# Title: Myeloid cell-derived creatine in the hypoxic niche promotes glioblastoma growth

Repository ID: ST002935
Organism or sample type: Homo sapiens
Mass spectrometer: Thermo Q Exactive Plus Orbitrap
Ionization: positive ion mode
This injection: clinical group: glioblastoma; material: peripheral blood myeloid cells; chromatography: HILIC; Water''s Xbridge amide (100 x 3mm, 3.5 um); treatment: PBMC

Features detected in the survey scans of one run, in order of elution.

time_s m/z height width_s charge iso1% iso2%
694 61.3074 1.4e4 32 - - -
696 380.9887 3.6e5 59 - - -
696 238.0922 1.2e5 12 - - -
696 83.0629 5.0e4 42 - - -
696 734.9908 3.3e4 22 - - -
696 480.9127 3.0e4 42 - - -
696 100.0392 2.5e4 12 - - -
696 472.9079 2.1e4 30 - - -
696 61.0480 1.4e4 12 - - -
696 562.8970 1.4e4 16 - - -
698 390.9879 1.3e5 38 1 15 85
698 372.0379 9.3e4 38 - - -
698 206.0775 5.6e4 53 - - -
698 604.8957 2.6e4 20 - - -
698 156.1383 2.1e4 40 - - -
698 382.9904 1.8e4 22 - - -
698 145.1335 1.8e4 42 - - -
700 625.1145 2.8e5 10 1 24 -
700 630.0699 1.7e5 10 1 26 -
700 674.0320 5.4e4 10 - - -
700 438.9281 5.2e4 32 - - -
700 172.1192 4.1e4 26 - - -
700 122.0713 2.8e4 53 - - -
700 776.9562 2.6e4 22 - - -
700 713.0092 2.6e4 24 - - -
700 416.9646 2.4e4 26 - - -
700 136.9143 2.4e4 41 - - -
700 752.9758 2.3e4 18 - - -
700 494.8897 2.2e4 32 - - -
700 146.1715 2.2e4 22 - - -
700 258.2309 1.5e4 14 - - -
702 608.0885 3.1e5 10 1 21 -
702 392.9672 1.5e5 42 1 19 64
702 200.0230 1.5e5 61 - - -
702 414.9491 1.4e5 36 1 14 66
702 652.0521 9.4e4 8 - - -
702 436.9310 7.6e4 42 - - -
702 418.9447 5.9e4 34 - - -
702 144.1019 5.2e4 20 - - -
702 204.0866 4.8e4 12 - - -
702 646.0432 3.4e4 8 - - -
702 522.9105 2.6e4 30 - - -
702 167.1179 2.5e4 34 - - -
702 244.8705 2.1e4 20 - - -
702 185.0213 2.1e4 24 - - -
704 358.0102 4.4e5 45 - - -
704 396.9628 6.8e4 36 - - -
704 394.9829 6.8e4 32 - - -
704 317.0559 5.9e4 61 - - -
704 334.0824 5.6e4 26 - - -
704 84.0808 4.2e4 63 - - -
704 395.1953 2.5e4 26 - - -
704 324.1584 2.5e4 26 - - -
704 730.9958 2.4e4 26 - - -
704 128.0818 2.4e4 36 - - -
704 230.1750 2.2e4 32 - - -
704 183.0615 1.8e4 28 - - -
704 154.0863 1.6e4 30 - - -
704 260.8449 1.6e4 20 - - -
706 75.0553 4.5e4 61 - - -
706 130.1591 3.9e4 67 - - -
706 444.3317 2.6e4 44 - - -
706 355.0338 2.6e4 14 - - -
706 254.1598 1.9e4 14 - - -
706 208.1332 1.6e4 12 - - -
706 156.1019 1.6e4 18 - - -
708 83.0578 6.1e4 28 - - -
708 414.9662 3.7e4 40 - - -
708 60.0577 3.4e4 26 - - -
708 406.0411 2.2e4 8 - - -
708 454.9020 1.6e4 16 - - -
708 257.1790 1.4e4 20 - - -
709 194.1176 3.1e5 75 - - -
709 129.1022 3.0e5 32 - - -
709 664.1157 1.8e5 10 1 20 -
709 286.2488 1.6e5 48 - - -
709 160.9013 1.6e5 49 - - -
709 368.0020 1.4e5 10 - - -
709 345.0124 6.7e4 12 - - -
709 140.0016 6.1e4 53 - - -
709 199.0390 5.7e4 59 - - -
709 389.9840 5.4e4 10 - - -
709 182.0318 5.1e4 59 - - -
709 225.0721 4.5e4 34 - - -
709 187.1553 3.6e4 22 - - -
709 520.9133 3.3e4 40 - - -
709 686.0957 3.2e4 8 - - -
709 141.1023 3.0e4 55 - - -
709 179.9943 2.9e4 34 - - -
709 200.1645 2.7e4 40 - - -
709 452.9050 2.6e4 24 - - -
709 162.8995 2.3e4 36 - - -
709 184.0454 2.3e4 16 - - -
709 711.0108 2.2e4 30 - - -
709 187.9988 2.0e4 10 - - -
709 133.0761 1.7e4 24 - - -
709 138.9065 1.6e4 16 - - -
709 139.0503 1.5e4 20 - - -
711 117.1134 1.1e5 42 - - -
711 166.0975 3.2e4 55 - - -
